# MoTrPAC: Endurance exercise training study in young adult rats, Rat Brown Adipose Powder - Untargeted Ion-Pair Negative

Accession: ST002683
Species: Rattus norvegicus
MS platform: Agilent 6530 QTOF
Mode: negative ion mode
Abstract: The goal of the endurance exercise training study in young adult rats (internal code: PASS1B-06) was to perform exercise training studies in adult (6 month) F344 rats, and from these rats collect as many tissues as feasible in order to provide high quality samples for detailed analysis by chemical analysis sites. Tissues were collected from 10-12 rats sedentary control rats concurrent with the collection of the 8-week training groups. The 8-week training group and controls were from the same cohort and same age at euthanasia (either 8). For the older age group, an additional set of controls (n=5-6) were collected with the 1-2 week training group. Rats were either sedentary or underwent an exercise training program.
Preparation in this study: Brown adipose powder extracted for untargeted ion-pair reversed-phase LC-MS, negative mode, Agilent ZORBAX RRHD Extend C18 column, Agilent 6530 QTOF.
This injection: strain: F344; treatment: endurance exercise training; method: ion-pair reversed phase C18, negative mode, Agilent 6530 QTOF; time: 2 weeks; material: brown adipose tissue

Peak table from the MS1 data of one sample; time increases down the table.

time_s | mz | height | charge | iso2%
515 | 466.013 | 2.1e3 | - | -
516 | 516.012 | 9.7e3 | 1 | -
516 | 130.945 | 5.1e3 | - | -
516 | 885.057 | 4.4e3 | 1 | -
516 | 879.039 | 2.8e3 | 1 | -
516 | 1011.311 | 2.6e3 | - | -
517 | 656.175 | 3.6e3 | - | -
517 | 529.005 | 2.5e3 | 1 | -
518 | 546.065 | 6.3e3 | 1 | -
518 | 116.929 | 3.2e3 | - | -
518 | 411.040 | 2.2e3 | - | -
519 | 394.090 | 3.3e3 | - | -
519 | 594.973 | 2.2e3 | - | -
519 | 331.095 | 2.1e3 | - | -
520 | 420.145 | 2.4e3 | - | -
521 | 855.226 | 2.1e3 | - | -
522 | 217.004 | 6.1e3 | 1 | -
522 | 600.989 | 3.8e3 | 1 | -
522 | 299.007 | 3.4e3 | - | -
523 | 161.914 | 4.6e3 | - | -
523 | 219.978 | 3.8e3 | - | -
523 | 141.017 | 3.3e3 | - | -
524 | 115.921 | 2.1e3 | - | -
525 | 869.215 | 8.9e3 | 1 | 10
529 | 381.010 | 3.3e3 | - | -
529 | 383.984 | 2.1e3 | - | -
530 | 486.876 | 2.1e3 | - | -
531 | 390.135 | 4.2e3 | 1 | -
533 | 124.984 | 3.7e3 | - | -
533 | 222.953 | 2.4e3 | - | -
533 | 401.899 | 2.3e3 | - | -
536 | 143.992 | 4.0e3 | - | -
536 | 326.193 | 2.1e3 | - | -
536 | 243.899 | 2.0e3 | - | -
537 | 280.159 | 2.9e3 | 1 | -
537 | 245.034 | 2.1e3 | - | -
538 | 225.927 | 5.4e3 | - | -
538 | 389.132 | 2.3e3 | - | -
539 | 413.023 | 3.7e3 | - | -
540 | 506.156 | 3.2e3 | 1 | -
542 | 940.198 | 5.8e3 | 1 | 29
542 | 980.187 | 5.4e3 | 1 | -
542 | 734.067 | 3.5e3 | - | -
542 | 306.076 | 2.7e3 | - | -
542 | 733.050 | 2.6e3 | - | -
542 | 756.051 | 2.5e3 | - | -
542 | 962.183 | 2.3e3 | 1 | -
542 | 1002.171 | 2.0e3 | 1 | -
543 | 844.358 | 2.6e3 | 1 | -
543 | 677.090 | 2.6e3 | 1 | -
543 | 939.204 | 2.4e3 | - | -
544 | 711.070 | 9.8e3 | - | -
544 | 305.071 | 2.7e3 | 2 | -
544 | 950.194 | 2.2e3 | 1 | -
545 | 667.064 | 5.7e3 | 1 | 65
545 | 731.102 | 2.5e3 | 1 | -
545 | 57.977 | 2.2e3 | - | -
546 | 661.126 | 9.2e3 | 1 | 18
546 | 657.107 | 3.8e3 | - | -
546 | 740.084 | 3.7e3 | - | -
546 | 671.077 | 3.6e3 | - | -
547 | 576.104 | 3.5e3 | - | -
547 | 1166.274 | 3.5e3 | - | -
547 | 395.088 | 3.3e3 | - | -
547 | 261.072 | 2.2e3 | - | -
548 | 247.058 | 2.5e3 | - | -
549 | 1098.139 | 8.5e3 | - | -
549 | 887.100 | 6.9e3 | - | -
549 | 1149.213 | 4.1e3 | - | -
549 | 1044.200 | 3.3e3 | - | -
550 | 338.066 | 2.1e3 | - | -
551 | 200.947 | 2.4e3 | - | -
552 | 923.102 | 9.9e3 | 1 | -
552 | 1124.853 | 9.6e3 | 1 | -
552 | 1150.687 | 8.7e3 | 1 | -
552 | 1151.188 | 5.5e3 | - | -
552 | 77.040 | 4.2e3 | - | -
552 | 883.118 | 4.2e3 | 2 | -
552 | 59.485 | 3.1e3 | - | -
552 | 730.078 | 3.0e3 | - | -
552 | 117.334 | 2.9e3 | - | -
552 | 1134.138 | 2.7e3 | 1 | -
552 | 65.125 | 2.4e3 | - | -
552 | 51.579 | 2.3e3 | - | -
552 | 68.109 | 2.2e3 | - | -
552 | 54.161 | 2.2e3 | - | -
552 | 51.505 | 2.1e3 | - | -
553 | 1124.518 | 1.0e4 | 1 | -
553 | 939.650 | 7.4e3 | 2 | -
553 | 519.042 | 6.6e3 | 1 | -
553 | 1185.241 | 5.7e3 | 1 | -
553 | 1125.186 | 5.6e3 | - | -
553 | 1045.670 | 4.8e3 | - | -
553 | 308.005 | 4.8e3 | - | -
553 | 483.021 | 4.1e3 | - | -
553 | 974.205 | 4.0e3 | 1 | -
553 | 387.973 | 3.8e3 | - | -
553 | 988.640 | 3.6e3 | - | -
553 | 1188.861 | 2.6e3 | - | -
553 | 59.563 | 2.6e3 | - | -
